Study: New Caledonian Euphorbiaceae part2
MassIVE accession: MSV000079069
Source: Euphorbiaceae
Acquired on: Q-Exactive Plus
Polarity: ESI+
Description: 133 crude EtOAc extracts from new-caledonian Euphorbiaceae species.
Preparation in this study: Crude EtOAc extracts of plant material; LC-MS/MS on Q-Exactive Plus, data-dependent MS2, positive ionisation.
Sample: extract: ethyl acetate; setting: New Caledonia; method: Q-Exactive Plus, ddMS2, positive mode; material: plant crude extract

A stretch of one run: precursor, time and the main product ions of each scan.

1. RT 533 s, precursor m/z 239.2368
moz: [123.117, 109.101, 97.102, 96.089, 95.086, 89.060, 85.102, 85.065, 83.086, 81.070, 72.089, 71.086, 69.070, 67.055, 58.074, 57.071, 55.055]
RelativeIntensity: [5, 23, 12, 4, 73, 8, 25, 4, 32, 46, 3, 59, 26, 39, 4, 100, 18]

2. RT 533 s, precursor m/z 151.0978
moz: [151.098, 135.092, 134.071, 133.076, 124.087, 123.092, 122.071, 112.082, 111.079, 111.056, 110.083, 110.072, 109.076, 109.064, 108.056, 107.061, 98.072, 97.076, 95.086, 95.061, 94.065, 93.045, 85.076, 84.056, 83.061, 82.066, 81.070, 81.045, 70.066, 69.045, 68.050, 68.033, 67.030, 59.061, 58.066, 56.050]
RelativeIntensity: [100, 7, 13, 2, 17, 4, 6, 2, 64, 2, 6, 49, 16, 3, 2, 3, 2, 6, 4, 5, 4, 4, 3, 7, 10, 6, 2, 3, 3, 12, 14, 3, 7, 3, 2, 3]

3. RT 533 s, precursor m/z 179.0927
moz: [179.093, 162.102, 161.082, 139.098, 138.102, 138.086, 137.107, 137.082, 136.087, 124.087, 121.076, 120.056, 112.087, 111.092, 110.072, 109.076, 97.076, 97.040, 96.056, 95.061, 83.061, 70.066, 69.045, 68.050, 56.050, 56.014]
RelativeIntensity: [18, 5, 7, 3, 7, 4, 3, 100, 10, 3, 3, 5, 4, 2, 11, 2, 6, 23, 4, 27, 2, 2, 2, 6, 2, 35]

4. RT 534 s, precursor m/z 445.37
moz: [307.298, 205.122, 203.106, 193.086, 189.127, 181.086, 177.091, 175.112, 165.091, 165.055, 163.148, 151.075, 149.132, 139.075, 137.060, 135.117, 123.117, 121.101, 111.117, 111.081, 109.101, 107.086, 105.070, 97.102, 97.065, 95.086, 93.070, 85.102, 83.086, 81.070, 79.055, 71.086, 69.070, 67.055, 57.071, 55.055]
RelativeIntensity: [8, 4, 5, 10, 4, 9, 9, 5, 26, 26, 14, 17, 20, 100, 12, 20, 18, 21, 27, 15, 29, 27, 4, 38, 10, 44, 31, 23, 66, 52, 9, 39, 70, 11, 59, 24]

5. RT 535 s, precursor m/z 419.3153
moz: [153.055, 150.027, 149.023, 133.085, 89.060, 85.102, 71.086, 57.071]
RelativeIntensity: [2, 2, 81, 3, 29, 47, 100, 62]

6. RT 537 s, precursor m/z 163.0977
moz: [163.098, 146.071, 140.082, 137.091, 136.087, 123.092, 123.079, 122.071, 121.076, 121.064, 120.056, 113.964, 110.072, 109.076, 107.086, 107.061, 105.045, 97.076, 95.061, 83.061, 82.053, 81.045, 80.038, 68.050, 63.953, 56.050, 55.038, 54.035]
RelativeIntensity: [100, 5, 7, 2, 51, 2, 6, 99, 6, 7, 3, 6, 3, 2, 2, 3, 2, 6, 13, 2, 5, 74, 3, 3, 6, 2, 2, 92]

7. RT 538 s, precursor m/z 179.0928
moz: [179.093, 162.102, 161.083, 139.110, 139.098, 138.102, 138.087, 137.107, 137.082, 136.087, 124.087, 122.072, 121.076, 120.056, 112.087, 111.092, 110.072, 109.076, 97.076, 97.040, 96.081, 96.056, 95.061, 69.045, 68.050, 56.014]
RelativeIntensity: [16, 7, 6, 2, 3, 11, 3, 4, 100, 12, 2, 3, 3, 5, 4, 4, 8, 3, 7, 22, 2, 5, 27, 2, 6, 36]

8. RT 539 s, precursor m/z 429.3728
moz: [311.295, 233.153, 219.138, 215.142, 205.122, 201.127, 191.107, 189.128, 187.112, 177.127, 177.091, 175.112, 166.094, 165.091, 164.083, 163.112, 159.116, 149.096, 139.075, 137.096, 109.101, 95.086, 85.102, 83.086, 81.070, 71.086, 69.070, 57.071]
RelativeIntensity: [3, 2, 6, 2, 12, 3, 13, 2, 3, 3, 13, 6, 7, 100, 4, 16, 3, 12, 3, 2, 3, 6, 9, 4, 6, 17, 5, 20]

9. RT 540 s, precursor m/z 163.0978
moz: [163.098, 146.071, 140.082, 137.091, 136.087, 131.974, 123.092, 123.080, 122.071, 121.076, 121.064, 120.056, 113.964, 110.072, 109.076, 107.086, 107.061, 97.076, 95.061, 83.061, 82.053, 82.049, 81.045, 80.050, 80.038, 72.938, 68.050, 63.893, 56.050, 55.038, 54.035]
RelativeIntensity: [100, 6, 5, 2, 44, 2, 3, 7, 95, 7, 7, 4, 9, 3, 3, 2, 3, 5, 14, 3, 5, 2, 69, 2, 3, 2, 4, 5, 3, 2, 86]

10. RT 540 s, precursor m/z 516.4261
moz: [356.287, 355.284, 327.252, 155.143, 137.132, 128.115, 127.112, 109.101, 95.086, 85.102, 81.070, 71.086, 67.055, 58.074, 57.071]
RelativeIntensity: [2, 11, 8, 16, 3, 4, 63, 16, 13, 11, 12, 20, 10, 3, 100]

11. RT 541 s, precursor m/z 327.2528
moz: [127.112, 109.101, 67.055, 58.074, 57.071]
RelativeIntensity: [19, 12, 8, 3, 100]

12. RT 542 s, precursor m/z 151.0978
moz: [151.098, 135.091, 134.071, 133.076, 124.087, 123.092, 122.071, 112.083, 111.079, 111.056, 110.072, 109.076, 108.081, 108.056, 107.061, 97.076, 95.061, 94.065, 93.070, 93.045, 85.076, 84.056, 83.061, 82.066, 81.045, 70.066, 69.045, 68.050, 68.033, 67.030, 59.061, 58.066, 56.050]
RelativeIntensity: [100, 6, 12, 3, 17, 4, 5, 3, 69, 2, 50, 17, 2, 2, 3, 6, 5, 4, 2, 4, 2, 7, 10, 6, 3, 3, 12, 12, 6, 11, 2, 2, 3]

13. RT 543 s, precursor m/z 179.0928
moz: [179.093, 162.102, 161.082, 151.098, 139.110, 139.098, 138.102, 138.086, 138.066, 137.107, 137.082, 136.087, 135.092, 124.087, 122.071, 121.076, 120.056, 112.087, 111.092, 110.072, 109.076, 98.072, 97.076, 97.040, 96.056, 95.061, 83.061, 70.066, 69.045, 68.050, 56.050, 56.014]
RelativeIntensity: [18, 10, 6, 2, 3, 4, 11, 3, 3, 3, 100, 17, 2, 2, 4, 4, 5, 6, 3, 9, 3, 2, 10, 28, 5, 28, 3, 2, 3, 5, 3, 46]

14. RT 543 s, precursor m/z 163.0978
moz: [163.098, 146.071, 140.082, 137.091, 136.087, 123.079, 122.071, 121.076, 121.064, 120.056, 113.964, 110.071, 107.060, 98.072, 97.076, 95.061, 83.061, 82.053, 82.049, 81.045, 80.037, 72.938, 68.050, 63.914, 56.050, 55.038, 54.035]
RelativeIntensity: [99, 4, 7, 3, 49, 7, 100, 6, 7, 4, 8, 3, 2, 2, 4, 13, 2, 5, 2, 75, 3, 2, 3, 4, 2, 2, 93]

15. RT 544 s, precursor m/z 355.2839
moz: [355.281, 155.143, 127.112, 109.102, 95.086, 91.058, 85.102, 81.070, 73.047, 73.029, 71.086, 69.070, 67.055, 57.071]
RelativeIntensity: [9, 6, 13, 10, 23, 5, 21, 18, 2, 2, 32, 5, 12, 100]

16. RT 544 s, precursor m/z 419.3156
moz: [350.712, 312.298, 153.055, 150.026, 149.023, 133.086, 97.102, 89.060, 85.102, 83.086, 71.086, 69.070, 57.071]
RelativeIntensity: [2, 4, 11, 6, 79, 4, 3, 40, 46, 2, 100, 7, 66]

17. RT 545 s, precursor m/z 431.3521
moz: [311.294, 235.132, 221.117, 217.122, 207.101, 203.107, 193.086, 191.107, 189.091, 181.086, 179.106, 179.070, 177.091, 175.112, 175.076, 168.074, 167.070, 165.091, 165.055, 161.060, 159.080, 151.075, 137.060, 123.117, 111.117, 109.101, 97.102, 95.086, 85.102, 83.086, 83.050, 81.070, 71.086, 69.070, 57.071, 55.055]
RelativeIntensity: [3, 3, 5, 4, 14, 9, 14, 3, 10, 6, 5, 8, 6, 3, 6, 5, 100, 15, 16, 4, 3, 36, 7, 3, 3, 4, 5, 9, 16, 9, 3, 9, 24, 11, 28, 5]

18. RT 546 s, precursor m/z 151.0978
moz: [151.098, 135.092, 134.071, 133.076, 124.087, 123.092, 122.072, 112.082, 111.079, 111.056, 110.072, 109.076, 108.081, 108.056, 107.061, 97.076, 96.081, 95.086, 95.061, 94.065, 93.045, 85.077, 84.056, 83.061, 82.066, 81.045, 70.066, 69.993, 69.045, 68.050, 68.033, 67.030, 59.061, 58.066, 56.050]
RelativeIntensity: [100, 7, 13, 2, 18, 4, 6, 2, 68, 2, 53, 18, 2, 3, 3, 7, 1, 2, 5, 3, 3, 2, 7, 10, 6, 3, 3, 2, 10, 12, 5, 10, 2, 3, 4]

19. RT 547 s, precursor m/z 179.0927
moz: [179.093, 162.102, 161.082, 151.098, 139.098, 138.102, 138.086, 138.066, 137.107, 137.082, 136.087, 135.092, 124.087, 122.072, 121.076, 120.056, 112.087, 111.092, 111.079, 110.072, 109.076, 98.072, 97.076, 97.040, 96.081, 96.056, 95.061, 83.061, 70.066, 69.045, 68.050, 58.066, 56.050, 56.014]
RelativeIntensity: [20, 11, 6, 3, 4, 11, 4, 2, 5, 100, 15, 2, 3, 4, 4, 7, 6, 5, 3, 12, 3, 2, 7, 26, 3, 5, 28, 4, 4, 3, 7, 3, 3, 39]

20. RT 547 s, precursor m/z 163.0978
moz: [163.098, 146.071, 140.082, 137.091, 136.087, 123.079, 122.071, 121.076, 121.064, 120.056, 113.964, 110.071, 107.061, 105.045, 98.072, 97.076, 95.061, 83.061, 82.053, 82.049, 81.045, 80.037, 72.938, 68.050, 56.050, 55.038, 54.035]
RelativeIntensity: [100, 5, 6, 2, 50, 7, 98, 5, 9, 3, 8, 3, 2, 2, 2, 4, 12, 3, 5, 2, 69, 3, 3, 3, 2, 2, 92]

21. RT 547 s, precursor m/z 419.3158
moz: [153.054, 150.027, 149.023, 133.086, 89.060, 85.102, 72.089, 71.086, 69.070, 57.071]
RelativeIntensity: [10, 4, 77, 8, 38, 50, 3, 100, 3, 61]

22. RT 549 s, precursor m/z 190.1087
moz: [190.108, 174.103, 173.082, 167.007, 163.097, 162.102, 150.103, 150.090, 149.082, 148.087, 147.066, 136.087, 135.116, 134.071, 133.101, 132.056, 124.087, 123.066, 122.072, 121.101, 119.086, 111.079, 110.071, 109.076, 108.056, 107.086, 107.061, 97.076, 95.086, 95.061, 83.061, 81.045, 80.050, 68.050, 67.030, 66.034]
RelativeIntensity: [54, 5, 20, 8, 20, 6, 7, 29, 100, 59, 7, 5, 5, 5, 6, 5, 7, 5, 18, 5, 6, 9, 11, 9, 15, 6, 41, 5, 6, 7, 6, 8, 24, 4, 19, 13]

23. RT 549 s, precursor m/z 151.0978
moz: [151.098, 135.092, 134.071, 133.076, 124.087, 123.092, 122.072, 112.083, 111.079, 111.056, 110.072, 109.076, 108.081, 108.056, 107.061, 97.076, 96.081, 95.086, 95.061, 94.065, 93.045, 85.076, 84.081, 84.056, 83.061, 82.066, 81.045, 70.066, 69.993, 69.045, 68.050, 68.033, 67.030, 59.061, 58.066, 56.050]
RelativeIntensity: [100, 6, 11, 2, 19, 3, 5, 2, 73, 2, 50, 18, 2, 2, 4, 5, 2, 2, 5, 3, 3, 2, 2, 8, 10, 7, 4, 3, 2, 11, 12, 5, 11, 2, 4, 4]

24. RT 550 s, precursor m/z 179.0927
moz: [179.093, 163.097, 162.102, 161.082, 152.118, 151.097, 139.110, 139.098, 138.102, 138.087, 138.066, 137.107, 137.082, 136.087, 135.092, 124.087, 122.072, 121.076, 120.056, 112.087, 111.092, 110.072, 109.076, 98.072, 97.076, 97.040, 96.056, 95.061, 84.056, 83.061, 70.066, 68.050, 56.050, 56.014]
RelativeIntensity: [20, 3, 9, 5, 2, 3, 3, 3, 12, 4, 2, 4, 100, 15, 2, 3, 4, 4, 6, 7, 6, 10, 3, 3, 9, 25, 6, 31, 2, 2, 3, 7, 4, 40]

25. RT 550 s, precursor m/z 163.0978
moz: [163.098, 146.071, 140.082, 137.091, 136.087, 123.092, 123.080, 122.071, 121.076, 121.064, 120.056, 113.964, 110.072, 109.076, 107.061, 98.071, 97.077, 95.061, 83.061, 82.053, 82.049, 81.045, 80.037, 72.938, 68.050, 56.050, 55.038, 54.035]
RelativeIntensity: [98, 5, 6, 2, 50, 2, 9, 100, 7, 8, 4, 10, 3, 2, 3, 2, 4, 13, 3, 5, 2, 72, 3, 2, 3, 3, 2, 91]

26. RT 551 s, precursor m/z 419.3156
moz: [416.061, 312.296, 285.940, 154.937, 150.027, 149.023, 133.086, 89.060, 85.102, 83.086, 81.071, 72.089, 71.086, 57.071]
RelativeIntensity: [3, 4, 2, 2, 4, 100, 5, 49, 50, 2, 3, 3, 88, 59]

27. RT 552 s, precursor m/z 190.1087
moz: [190.108, 174.102, 173.082, 167.006, 163.098, 150.102, 150.089, 149.082, 149.022, 148.087, 147.066, 136.087, 135.116, 134.071, 133.101, 132.055, 124.086, 122.071, 121.101, 121.075, 119.085, 111.079, 110.072, 109.076, 109.039, 108.056, 107.085, 107.061, 97.076, 95.085, 95.061, 83.061, 81.045, 80.050, 67.030, 66.034]
RelativeIntensity: [67, 7, 21, 7, 21, 6, 29, 100, 6, 70, 10, 9, 6, 6, 10, 7, 7, 19, 7, 5, 6, 10, 12, 10, 5, 22, 6, 53, 9, 6, 11, 7, 11, 27, 19, 16]

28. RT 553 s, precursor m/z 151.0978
moz: [151.098, 135.092, 134.071, 133.076, 124.087, 123.092, 122.071, 112.082, 111.079, 111.055, 110.072, 109.076, 108.081, 108.056, 107.061, 97.076, 96.081, 95.061, 94.066, 93.045, 85.076, 84.056, 83.061, 82.066, 81.045, 70.066, 69.045, 68.050, 68.033, 67.030, 59.061, 58.066, 56.050]
RelativeIntensity: [100, 6, 12, 2, 19, 3, 5, 2, 77, 2, 51, 18, 2, 2, 3, 6, 2, 5, 3, 4, 2, 7, 10, 6, 3, 3, 12, 12, 7, 12, 3, 3, 3]

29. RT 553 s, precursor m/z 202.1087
moz: [202.109, 179.093, 175.098, 162.088, 161.082, 134.071, 121.064, 120.056, 119.060, 95.061, 93.045, 79.030, 68.050]
RelativeIntensity: [15, 5, 4, 6, 100, 5, 4, 17, 3, 2, 6, 5, 2]

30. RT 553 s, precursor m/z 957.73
moz: [312.297, 311.294, 172.141, 171.138, 109.102, 89.060, 71.086]
RelativeIntensity: [24, 85, 13, 100, 3, 3, 2]

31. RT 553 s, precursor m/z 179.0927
moz: [179.093, 162.102, 161.082, 151.098, 139.109, 139.098, 138.102, 138.086, 137.105, 137.082, 136.087, 124.087, 122.071, 121.076, 120.056, 112.087, 111.092, 111.079, 110.071, 109.076, 97.076, 97.040, 96.056, 95.061, 83.061, 82.066, 70.066, 69.046, 68.050, 56.050, 56.014]
RelativeIntensity: [20, 7, 6, 2, 3, 3, 11, 5, 5, 100, 15, 3, 3, 5, 5, 6, 4, 2, 10, 3, 6, 25, 5, 26, 2, 2, 2, 3, 6, 2, 44]

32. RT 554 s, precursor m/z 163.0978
moz: [163.098, 146.071, 140.082, 137.091, 136.087, 131.974, 123.092, 123.079, 122.071, 121.076, 121.064, 120.056, 113.964, 110.071, 109.076, 107.061, 97.076, 95.061, 83.061, 82.053, 81.045, 80.037, 72.938, 68.050, 56.050, 55.038, 54.035]
RelativeIntensity: [100, 7, 7, 3, 52, 2, 2, 7, 100, 7, 8, 3, 12, 3, 2, 3, 5, 13, 3, 5, 67, 4, 2, 3, 3, 3, 92]

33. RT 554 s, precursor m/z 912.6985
moz: [312.297, 311.294, 172.141, 171.138, 89.060]
RelativeIntensity: [12, 85, 6, 100, 3]

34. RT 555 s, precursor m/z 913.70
moz: [312.297, 311.294, 172.141, 171.138, 89.060]
RelativeIntensity: [24, 78, 13, 100, 3]

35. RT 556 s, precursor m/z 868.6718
moz: [312.297, 311.294, 172.141, 171.138, 89.060, 63.952]
RelativeIntensity: [12, 88, 6, 100, 2, 2]

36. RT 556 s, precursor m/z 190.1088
moz: [190.108, 173.082, 167.006, 163.097, 150.102, 150.089, 149.082, 149.022, 148.087, 147.067, 146.071, 136.086, 135.116, 134.071, 133.101, 132.055, 124.086, 123.067, 122.071, 121.101, 121.076, 111.079, 110.072, 109.076, 109.040, 108.064, 108.056, 107.061, 97.076, 95.060, 83.060, 81.070, 81.045, 80.050, 67.030, 66.034]
RelativeIntensity: [57, 18, 9, 20, 6, 33, 100, 6, 67, 8, 3, 6, 5, 5, 6, 7, 7, 3, 17, 4, 5, 8, 12, 10, 4, 5, 16, 45, 5, 6, 6, 4, 8, 21, 17, 13]

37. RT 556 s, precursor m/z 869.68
moz: [312.297, 311.294, 172.141, 171.138, 89.060]
RelativeIntensity: [25, 82, 14, 100, 2]

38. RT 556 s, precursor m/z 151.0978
moz: [151.098, 135.091, 134.071, 133.076, 124.087, 123.092, 122.071, 112.083, 111.079, 111.056, 110.072, 109.076, 108.081, 108.057, 107.060, 97.076, 96.081, 95.061, 94.065, 93.045, 85.077, 84.056, 83.061, 82.066, 81.045, 70.066, 69.045, 68.050, 68.033, 67.030, 59.061, 58.066, 56.050]
RelativeIntensity: [100, 6, 12, 2, 17, 4, 5, 3, 74, 2, 50, 17, 2, 2, 3, 6, 2, 5, 3, 3, 2, 8, 10, 5, 3, 3, 10, 12, 6, 10, 2, 3, 3]

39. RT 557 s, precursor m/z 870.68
moz: [313.301, 312.298, 311.294, 173.143, 172.141, 171.138, 109.101, 89.060, 71.086]
RelativeIntensity: [10, 57, 68, 4, 33, 100, 2, 3, 3]

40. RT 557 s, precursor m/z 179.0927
moz: [179.093, 162.102, 161.082, 139.098, 138.102, 138.086, 138.066, 137.107, 137.082, 136.087, 122.071, 121.076, 120.056, 112.087, 111.092, 111.079, 110.072, 109.076, 97.076, 97.040, 96.056, 95.061, 70.065, 68.050, 58.066, 56.050, 56.014]
RelativeIntensity: [17, 8, 5, 4, 10, 4, 2, 4, 100, 14, 3, 4, 6, 4, 4, 2, 10, 2, 6, 22, 4, 29, 2, 5, 2, 3, 34]
